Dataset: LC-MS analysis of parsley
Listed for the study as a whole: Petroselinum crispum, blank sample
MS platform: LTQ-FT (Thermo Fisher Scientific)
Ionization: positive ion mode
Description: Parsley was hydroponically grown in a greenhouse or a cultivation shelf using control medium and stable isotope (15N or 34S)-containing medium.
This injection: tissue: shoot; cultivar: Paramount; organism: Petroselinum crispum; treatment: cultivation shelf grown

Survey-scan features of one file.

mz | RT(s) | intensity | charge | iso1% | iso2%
758.328 | 1430 | 1.1e5 | 1 | 30 | 6
779.257 | 1430 | 5.0e4 | 1 | 32 | -
409.110 | 1432 | 6.4e4 | 1 | 15 | 7
552.228 | 1440 | 1.5e5 | 1 | 28 | 4
420.186 | 1442 | 4.5e4 | - | - | -
522.218 | 1444 | 4.3e4 | 1 | 26 | -
472.238 | 1474 | 6.4e4 | 1 | 24 | -
649.218 | 1490 | 4.6e4 | 1 | 24 | -
728.318 | 1496 | 4.2e4 | 1 | 31 | -
614.355 | 1497 | 5.8e4 | - | - | -
552.919 | 1497 | 5.0e4 | - | - | -
691.147 | 1497 | 4.9e4 | - | - | -
265.092 | 1499 | 1.1e5 | 1 | 9 | -
877.806 | 1499 | 6.6e4 | - | - | -
705.240 | 1499 | 4.7e4 | 1 | 31 | 26
515.281 | 1499 | 4.6e4 | 1 | 34 | -
363.126 | 1499 | 4.0e4 | 1 | 17 | -
538.172 | 1501 | 1.3e5 | 2 | 45 | -
295.102 | 1501 | 1.3e5 | 1 | 12 | -
703.263 | 1501 | 1.2e5 | 1 | 28 | 8
1074.331 | 1501 | 1.0e5 | 1 | 42 | 19
734.193 | 1501 | 1.0e5 | 1 | 28 | -
1038.447 | 1501 | 8.9e4 | 1 | 38 | -
1218.448 | 1501 | 7.6e4 | 2 | 94 | -
549.239 | 1501 | 7.5e4 | 1 | 23 | -
1047.876 | 1501 | 6.7e4 | - | - | -
681.282 | 1501 | 6.6e4 | 1 | 39 | -
737.272 | 1501 | 6.3e4 | 1 | 26 | -
830.351 | 1501 | 6.2e4 | 1 | 38 | -
341.144 | 1501 | 6.0e4 | 1 | 15 | -
614.326 | 1501 | 5.3e4 | - | - | -
813.324 | 1501 | 5.2e4 | 1 | 40 | -
552.899 | 1501 | 5.0e4 | - | - | -
490.213 | 1501 | 4.9e4 | - | - | -
1045.378 | 1501 | 4.7e4 | 1 | 48 | 30
427.145 | 1501 | 4.6e4 | - | - | -
691.113 | 1501 | 4.5e4 | - | - | -
358.166 | 1501 | 4.5e4 | 1 | 23 | -
472.239 | 1501 | 4.4e4 | - | - | -
1120.613 | 1501 | 4.0e4 | - | - | -
691.134 | 1503 | 5.0e4 | - | - | -
878.266 | 1503 | 4.7e4 | 1 | 25 | -
663.198 | 1505 | 6.1e4 | 1 | 23 | -
614.343 | 1505 | 5.9e4 | - | - | -
552.911 | 1505 | 4.9e4 | - | - | -
654.281 | 1510 | 4.8e4 | 1 | 26 | -
314.144 | 1530 | 4.7e4 | 1 | 10 | -
462.160 | 1534 | 4.1e4 | 1 | 22 | -
416.176 | 1536 | 6.4e4 | 1 | 23 | -
540.142 | 1546 | 5.2e4 | 1 | 19 | 12
481.105 | 1559 | 4.6e4 | 1 | 14 | -
614.327 | 1572 | 4.5e4 | - | - | -
314.144 | 1574 | 9.3e4 | 1 | 11 | -
614.319 | 1574 | 4.8e4 | - | - | -
552.890 | 1574 | 4.2e4 | - | - | -
691.106 | 1574 | 4.0e4 | - | - | -
382.207 | 1578 | 6.1e4 | 1 | 18 | -
464.201 | 1578 | 4.1e4 | - | - | -
416.176 | 1580 | 1.3e5 | 1 | 17 | -
582.739 | 1580 | 1.2e5 | - | - | -
445.228 | 1580 | 7.2e4 | - | - | -
552.871 | 1580 | 5.1e4 | - | - | -
472.188 | 1582 | 1.3e5 | 2 | 45 | -
568.262 | 1582 | 5.3e4 | 2 | 46 | -
614.311 | 1582 | 4.6e4 | - | - | -
339.092 | 1582 | 4.5e4 | - | - | -
691.098 | 1582 | 4.2e4 | - | - | -
552.881 | 1582 | 4.1e4 | - | - | -
575.256 | 1582 | 4.1e4 | 2 | 77 | -
328.196 | 1582 | 4.0e4 | - | - | -
691.084 | 1584 | 4.9e4 | - | - | -
223.118 | 1584 | 4.5e4 | - | - | -
300.165 | 1595 | 8.7e4 | 1 | 10 | -
614.283 | 1595 | 4.4e4 | - | - | -
328.196 | 1597 | 7.7e4 | 1 | 21 | -
305.121 | 1597 | 3.9e4 | - | - | -
321.095 | 1599 | 9.5e4 | - | - | -
239.058 | 1599 | 4.2e4 | - | - | -
540.143 | 1600 | 1.1e5 | 1 | 16 | -
552.875 | 1600 | 5.2e4 | - | - | -
564.134 | 1600 | 4.6e4 | 1 | 21 | -
502.617 | 1600 | 3.9e4 | - | - | -
239.058 | 1602 | 4.7e4 | - | - | -
361.132 | 1604 | 1.1e5 | 2 | 27 | -
575.758 | 1604 | 4.7e4 | - | - | -
785.382 | 1606 | 4.7e4 | 1 | 32 | -
677.022 | 1606 | 4.1e4 | - | - | -
471.684 | 1608 | 6.8e4 | - | - | -
350.090 | 1608 | 6.5e4 | 1 | 14 | -
614.296 | 1608 | 6.2e4 | - | - | -
691.087 | 1608 | 5.2e4 | - | - | -
686.312 | 1608 | 4.9e4 | 2 | 49 | -
325.113 | 1608 | 4.6e4 | - | - | -
1120.613 | 1608 | 4.3e4 | - | - | -
1124.114 | 1608 | 4.2e4 | - | - | -
675.750 | 1608 | 4.1e4 | - | - | -
568.262 | 1610 | 1.4e5 | 2 | 65 | -
223.118 | 1610 | 1.3e5 | 1 | 9 | -
469.186 | 1610 | 1.2e5 | - | - | -
575.257 | 1610 | 9.9e4 | 2 | 64 | -
385.170 | 1610 | 8.0e4 | 1 | 20 | -
464.201 | 1610 | 7.1e4 | 2 | 47 | -
693.794 | 1610 | 5.4e4 | 2 | 100 | -
499.142 | 1610 | 5.4e4 | - | - | -
552.867 | 1610 | 5.3e4 | - | - | -
582.245 | 1610 | 5.0e4 | - | - | -
673.222 | 1610 | 4.2e4 | - | - | -
240.144 | 1610 | 3.9e4 | - | - | -
614.309 | 1612 | 7.9e4 | - | - | -
679.317 | 1612 | 7.8e4 | 2 | 46 | -
720.250 | 1612 | 7.3e4 | 1 | 39 | -
552.881 | 1612 | 7.1e4 | - | - | -
223.117 | 1612 | 6.9e4 | 1 | 17 | -
691.098 | 1612 | 6.9e4 | - | - | -
691.296 | 1612 | 5.7e4 | - | - | -
843.097 | 1612 | 5.0e4 | - | - | -
516.974 | 1612 | 4.9e4 | - | - | -
502.623 | 1612 | 4.8e4 | - | - | -
561.196 | 1612 | 4.7e4 | - | - | -
750.205 | 1612 | 4.6e4 | - | - | -
614.313 | 1622 | 4.3e4 | - | - | -
552.885 | 1622 | 3.9e4 | - | - | -
328.196 | 1625 | 8.1e4 | 1 | 15 | -
300.165 | 1627 | 9.8e4 | 1 | 17 | -
603.226 | 1627 | 4.9e4 | 1 | 27 | -
448.217 | 1627 | 4.2e4 | 1 | 23 | -
321.094 | 1628 | 9.2e4 | 1 | 15 | 10
495.111 | 1639 | 6.2e4 | 1 | 18 | 8
411.113 | 1643 | 1.4e5 | 1 | 15 | -
622.234 | 1645 | 5.3e4 | 1 | 32 | -
312.129 | 1647 | 5.4e4 | 1 | 12 | -
527.106 | 1667 | 8.1e4 | 1 | 20 | -
355.160 | 1668 | 6.8e4 | - | - | -
295.102 | 1670 | 1.2e5 | 1 | 10 | -
487.202 | 1670 | 1.2e5 | 1 | 24 | -
619.244 | 1670 | 9.0e4 | 1 | 25 | -
736.271 | 1670 | 8.8e4 | 2 | 67 | -
913.349 | 1670 | 8.6e4 | 2 | 78 | -
1080.492 | 1670 | 5.0e4 | 1 | 52 | 15
377.142 | 1670 | 4.8e4 | - | - | -
577.270 | 1670 | 4.5e4 | - | - | -
265.092 | 1670 | 4.4e4 | - | - | -
709.313 | 1670 | 4.1e4 | 1 | 35 | -
559.196 | 1672 | 1.1e5 | - | - | -
614.335 | 1672 | 6.6e4 | - | - | -
1116.378 | 1672 | 5.4e4 | 1 | 44 | 16
502.640 | 1672 | 4.3e4 | - | - | -
615.171 | 1672 | 4.1e4 | 1 | 25 | -
474.182 | 1674 | 1.3e5 | 1 | 19 | -
666.281 | 1674 | 1.2e5 | 1 | 29 | -
411.113 | 1674 | 1.0e5 | 1 | 14 | -
622.234 | 1674 | 4.6e4 | - | - | -
828.335 | 1674 | 4.1e4 | 1 | 37 | -
614.327 | 1676 | 4.7e4 | - | - | -
552.895 | 1676 | 4.1e4 | - | - | -
691.116 | 1676 | 4.0e4 | - | - | -
402.233 | 1677 | 4.6e4 | - | - | -
614.343 | 1687 | 5.1e4 | - | - | -
552.910 | 1687 | 4.6e4 | - | - | -
552.902 | 1690 | 5.9e4 | - | - | -
691.126 | 1690 | 5.9e4 | - | - | -
614.334 | 1690 | 5.6e4 | - | - | -
355.160 | 1692 | 9.7e4 | 1 | 26 | -
731.295 | 1692 | 8.4e4 | 1 | 38 | 11
427.145 | 1692 | 6.6e4 | - | - | -
912.845 | 1692 | 5.9e4 | - | - | -
265.092 | 1692 | 5.8e4 | 1 | 19 | -
520.227 | 1692 | 5.1e4 | 1 | 22 | 19
735.768 | 1692 | 4.8e4 | - | - | -
1087.425 | 1692 | 4.5e4 | 1 | 62 | 30
377.142 | 1692 | 4.5e4 | 1 | 24 | -
751.288 | 1692 | 3.9e4 | - | - | -
400.218 | 1694 | 1.4e5 | 1 | 19 | -
1080.493 | 1694 | 8.7e4 | 1 | 40 | 13
762.224 | 1694 | 8.2e4 | 1 | 35 | 9
1116.379 | 1694 | 7.8e4 | 1 | 60 | 23
709.313 | 1694 | 7.1e4 | 1 | 33 | -
577.271 | 1694 | 7.1e4 | 1 | 23 | -
614.349 | 1694 | 6.9e4 | - | - | -
552.916 | 1694 | 6.0e4 | - | - | -
1089.922 | 1694 | 5.9e4 | 2 | 207 | -
841.355 | 1694 | 5.8e4 | 1 | 33 | -
691.139 | 1694 | 5.8e4 | - | - | -
382.119 | 1694 | 4.8e4 | 2 | 35 | -
733.271 | 1694 | 4.2e4 | - | - | -
728.286 | 1694 | 4.0e4 | 2 | 80 | -
502.652 | 1694 | 3.9e4 | - | - | -
874.392 | 1696 | 9.3e4 | 1 | 40 | 11
552.886 | 1696 | 5.1e4 | - | - | -
880.251 | 1697 | 4.8e4 | 1 | 66 | 29
430.207 | 1707 | 4.2e4 | 1 | 19 | -
490.213 | 1709 | 6.0e4 | 1 | 22 | -
473.186 | 1709 | 4.6e4 | 1 | 17 | -
638.265 | 1711 | 5.1e4 | 1 | 25 | -
511.142 | 1711 | 4.1e4 | 1 | 25 | -
550.249 | 1715 | 5.3e4 | 1 | 24 | -
482.202 | 1715 | 4.4e4 | 1 | 20 | -
249.060 | 1721 | 4.1e4 | - | - | -
614.324 | 1722 | 5.5e4 | - | - | -
552.897 | 1722 | 4.9e4 | - | - | -
655.244 | 1724 | 8.4e4 | 1 | 28 | -
497.114 | 1726 | 1.1e5 | 1 | 23 | -
333.058 | 1726 | 1.0e5 | 1 | 16 | -
616.157 | 1726 | 7.8e4 | 2 | 47 | -
249.061 | 1726 | 7.4e4 | - | - | -
907.251 | 1726 | 7.3e4 | 1 | 44 | 15
643.117 | 1726 | 6.8e4 | 1 | 26 | -
525.145 | 1726 | 6.8e4 | 1 | 24 | -
479.103 | 1726 | 6.6e4 | - | - | -
340.160 | 1726 | 5.9e4 | 1 | 18 | -
883.293 | 1726 | 5.6e4 | 1 | 30 | -
763.204 | 1726 | 5.4e4 | 2 | 52 | -
469.109 | 1726 | 4.3e4 | 2 | 49 | -
390.048 | 1726 | 4.0e4 | - | - | -
611.179 | 1728 | 6.0e4 | 1 | 29 | 11
642.109 | 1730 | 7.2e4 | - | - | -
614.299 | 1730 | 6.2e4 | - | - | -
691.078 | 1730 | 5.2e4 | - | - | -
754.277 | 1731 | 9.5e4 | 1 | 31 | 15
770.179 | 1733 | 8.5e4 | 1 | 24 | 15
638.265 | 1733 | 4.2e4 | 1 | 26 | -
691.088 | 1733 | 4.0e4 | - | - | -
614.317 | 1735 | 6.3e4 | - | - | -
552.888 | 1735 | 5.6e4 | - | - | -
691.107 | 1735 | 5.5e4 | - | - | -
462.233 | 1738 | 9.2e4 | 1 | 22 | -
166.086 | 1738 | 4.5e4 | - | - | -
550.249 | 1738 | 4.3e4 | 1 | 24 | -
526.228 | 1740 | 7.5e4 | 1 | 21 | -
552.878 | 1740 | 5.0e4 | - | - | -
482.202 | 1742 | 6.7e4 | 1 | 24 | -
518.223 | 1742 | 5.3e4 | 1 | 19 | -
384.115 | 1751 | 5.5e4 | 1 | 19 | -
655.244 | 1751 | 5.3e4 | - | - | -
277.092 | 1753 | 1.1e5 | 1 | 14 | -
543.155 | 1753 | 8.6e4 | - | - | -
333.058 | 1753 | 7.3e4 | 1 | 12 | -
497.114 | 1753 | 4.5e4 | 1 | 18 | -
614.325 | 1753 | 4.3e4 | - | - | -
936.204 | 1755 | 5.0e4 | 1 | 77 | 29
642.109 | 1755 | 4.8e4 | - | - | -
666.281 | 1757 | 1.1e5 | 1 | 26 | -
372.186 | 1757 | 5.4e4 | - | - | -
340.160 | 1757 | 4.2e4 | 1 | 14 | -
675.307 | 1782 | 6.7e4 | 1 | 30 | -
403.136 | 1782 | 5.3e4 | 1 | 15 | 7
497.223 | 1796 | 4.3e4 | - | - | -
494.187 | 1824 | 1.0e5 | 1 | 21 | -
614.328 | 1832 | 4.0e4 | - | - | -
465.139 | 1842 | 4.4e4 | 1 | 26 | -
321.082 | 1844 | 7.4e4 | 1 | 14 | -
413.165 | 1846 | 1.5e5 | 1 | 18 | -
413.202 | 1846 | 8.4e4 | 1 | 14 | -
751.251 | 1846 | 5.6e4 | 1 | 29 | -
451.121 | 1846 | 4.6e4 | - | - | -
889.318 | 1846 | 4.2e4 | 1 | 37 | -
335.110 | 1855 | 1.1e5 | 1 | 16 | 7
319.136 | 1855 | 4.9e4 | - | - | -
297.154 | 1856 | 1.1e5 | 1 | 15 | -
631.257 | 1856 | 6.9e4 | 1 | 30 | -
709.312 | 1856 | 6.9e4 | 1 | 28 | -
593.301 | 1856 | 5.6e4 | 1 | 29 | -
763.231 | 1858 | 8.5e4 | 1 | 28 | -
691.060 | 1858 | 4.5e4 | - | - | -
614.279 | 1860 | 4.9e4 | 1 | 27 | -
552.853 | 1860 | 4.4e4 | - | - | -
878.235 | 1861 | 4.5e4 | - | - | -
614.297 | 1863 | 4.8e4 | - | - | -
465.139 | 1867 | 4.7e4 | 1 | 26 | -
429.197 | 1867 | 4.2e4 | 1 | 20 | -
474.254 | 1870 | 1.1e5 | 1 | 21 | -
467.152 | 1870 | 8.0e4 | 1 | 16 | -
502.176 | 1880 | 5.9e4 | 1 | 19 | -
425.092 | 1880 | 4.1e4 | 1 | 15 | -
629.171 | 1896 | 4.5e4 | 1 | 32 | -
480.220 | 1918 | 1.3e5 | 1 | 18 | -
347.170 | 1928 | 1.0e5 | 1 | 20 | -
731.288 | 1928 | 9.6e4 | 1 | 38 | 6
392.228 | 1929 | 1.4e5 | 1 | 18 | -
710.359 | 1929 | 1.1e5 | 1 | 31 | -
385.126 | 1929 | 9.1e4 | 1 | 18 | -
369.152 | 1929 | 6.3e4 | 1 | 18 | -
442.192 | 1947 | 6.1e4 | - | - | -
413.141 | 1951 | 1.1e5 | 1 | 20 | -
471.207 | 1955 | 6.9e4 | 1 | 20 | -
614.317 | 1968 | 4.5e4 | - | - | -
497.114 | 1970 | 9.5e4 | 1 | 22 | -
479.103 | 1970 | 5.5e4 | 1 | 22 | -
347.074 | 1973 | 9.5e4 | 1 | 16 | 7
639.211 | 1973 | 8.3e4 | 1 | 26 | -
539.161 | 1973 | 7.1e4 | - | - | -
670.140 | 1973 | 6.6e4 | 1 | 61 | 18
978.252 | 1973 | 5.7e4 | 1 | 69 | 30
694.313 | 1973 | 5.6e4 | 1 | 38 | -
354.176 | 1973 | 5.4e4 | 1 | 21 | -
614.349 | 1973 | 5.1e4 | - | - | -
925.340 | 1973 | 4.6e4 | 1 | 30 | -
331.100 | 1973 | 4.4e4 | - | - | -
552.916 | 1973 | 4.3e4 | - | - | -
249.061 | 1975 | 4.7e4 | 1 | 12 | -
503.187 | 1975 | 4.1e4 | 1 | 30 | -
647.276 | 1979 | 1.2e5 | 1 | 27 | 5
614.340 | 1979 | 5.3e4 | - | - | -
691.130 | 1979 | 4.4e4 | - | - | -
664.302 | 1981 | 4.6e4 | 1 | 40 | -
758.308 | 1982 | 1.1e5 | 1 | 34 | -
609.239 | 1982 | 5.8e4 | - | - | -
647.239 | 1988 | 5.1e4 | 1 | 23 | -
614.329 | 1988 | 4.9e4 | - | - | -
552.899 | 1988 | 4.2e4 | - | - | -
691.118 | 1988 | 4.0e4 | - | - | -
614.307 | 1992 | 4.4e4 | - | - | -
614.316 | 1997 | 4.2e4 | - | - | -
552.886 | 1997 | 3.9e4 | - | - | -
513.208 | 1999 | 4.8e4 | 1 | 22 | -
637.260 | 2003 | 7.0e4 | 1 | 35 | -
543.218 | 2008 | 4.7e4 | 1 | 29 | -
205.097 | 2012 | 4.8e4 | - | - | -
489.137 | 2016 | 4.8e4 | 1 | 23 | -
205.097 | 2018 | 7.0e4 | 1 | 11 | -
691.139 | 2019 | 4.1e4 | - | - | -
593.197 | 2021 | 5.9e4 | 1 | 24 | -
614.350 | 2021 | 4.9e4 | - | - | -
552.917 | 2021 | 4.2e4 | - | - | -
205.097 | 2023 | 9.2e4 | 1 | 13 | -
585.265 | 2023 | 5.4e4 | 1 | 40 | -
817.266 | 2025 | 1.2e5 | 1 | 39 | 12
687.333 | 2025 | 1.0e5 | 1 | 30 | 7
483.244 | 2027 | 1.0e5 | 1 | 23 | -
451.181 | 2028 | 1.3e5 | 1 | 23 | -
415.160 | 2028 | 5.4e4 | 1 | 19 | -
573.265 | 2030 | 7.8e4 | 1 | 31 | -
614.340 | 2030 | 4.1e4 | - | - | -
339.092 | 2032 | 1.3e5 | 1 | 16 | -
529.249 | 2034 | 1.1e5 | 1 | 19 | -
614.321 | 2034 | 5.0e4 | - | - | -
552.892 | 2034 | 4.6e4 | - | - | -
910.319 | 2036 | 9.6e4 | 1 | 55 | 12
485.106 | 2036 | 4.4e4 | - | - | -
321.082 | 2038 | 4.1e4 | - | - | -
552.872 | 2043 | 4.7e4 | - | - | -
691.090 | 2043 | 4.7e4 | - | - | -
614.329 | 2049 | 5.4e4 | - | - | -
552.897 | 2049 | 4.5e4 | - | - | -
691.117 | 2049 | 4.3e4 | - | - | -
447.150 | 2050 | 1.0e5 | - | - | -
683.276 | 2052 | 8.1e4 | 1 | 33 | -
614.314 | 2052 | 6.7e4 | - | - | -
552.886 | 2052 | 5.8e4 | - | - | -
454.228 | 2052 | 5.2e4 | 1 | 18 | -
321.082 | 2052 | 4.3e4 | - | - | -
502.627 | 2052 | 4.2e4 | - | - | -
582.788 | 2054 | 4.3e4 | - | - | -
691.072 | 2056 | 4.5e4 | - | - | -
625.176 | 2058 | 1.0e5 | 1 | 32 | -
471.244 | 2058 | 4.5e4 | 1 | 17 | -
614.298 | 2060 | 5.5e4 | - | - | -
1122.541 | 2060 | 5.0e4 | 1 | 39 | -
691.083 | 2060 | 4.6e4 | - | - | -
633.260 | 2062 | 1.1e5 | 1 | 31 | -
699.344 | 2062 | 8.7e4 | 1 | 27 | -
407.131 | 2062 | 7.5e4 | 1 | 17 | -
754.342 | 2062 | 6.0e4 | 1 | 32 | -
605.302 | 2062 | 5.7e4 | 1 | 27 | -
761.302 | 2062 | 5.1e4 | 1 | 31 | 21
869.387 | 2062 | 4.4e4 | 1 | 39 | -
265.092 | 2062 | 4.2e4 | - | - | -
790.255 | 2064 | 9.3e4 | 1 | 30 | -
775.300 | 2064 | 8.6e4 | 1 | 36 | -
366.212 | 2064 | 8.4e4 | - | - | -
580.219 | 2064 | 7.5e4 | 2 | 49 | -
369.176 | 2064 | 7.4e4 | 1 | 18 | -
414.233 | 2064 | 7.1e4 | - | - | -
433.170 | 2064 | 6.9e4 | - | - | -
764.303 | 2064 | 6.6e4 | 2 | 81 | -
737.344 | 2064 | 6.3e4 | 1 | 35 | 14
948.387 | 2064 | 6.3e4 | 2 | 61 | -
295.102 | 2064 | 5.8e4 | 1 | 16 | -
759.326 | 2064 | 5.6e4 | 1 | 42 | -
552.895 | 2064 | 4.6e4 | - | - | -
1158.425 | 2064 | 4.3e4 | 1 | 48 | -
468.208 | 2066 | 4.7e4 | - | - | -
552.902 | 2068 | 4.9e4 | - | - | -
614.319 | 2071 | 4.3e4 | - | - | -
686.286 | 2073 | 6.9e4 | 1 | 22 | -
452.195 | 2073 | 5.3e4 | 1 | 18 | -
483.244 | 2080 | 4.8e4 | 1 | 22 | -
618.203 | 2080 | 4.1e4 | 1 | 28 | -
342.176 | 2082 | 7.3e4 | - | - | -
318.118 | 2082 | 5.8e4 | - | - | -
342.176 | 2093 | 1.3e5 | 1 | 15 | -
614.321 | 2093 | 4.4e4 | - | - | -
325.149 | 2095 | 1.3e5 | 1 | 11 | -
642.260 | 2095 | 5.0e4 | 1 | 28 | -
552.890 | 2095 | 4.0e4 | - | - | -
691.108 | 2095 | 4.0e4 | - | - | -
666.318 | 2097 | 5.3e4 | 1 | 35 | -
427.217 | 2097 | 5.0e4 | 1 | 23 | -
406.243 | 2097 | 4.5e4 | 1 | 21 | -
351.177 | 2099 | 5.3e4 | 1 | 19 | -
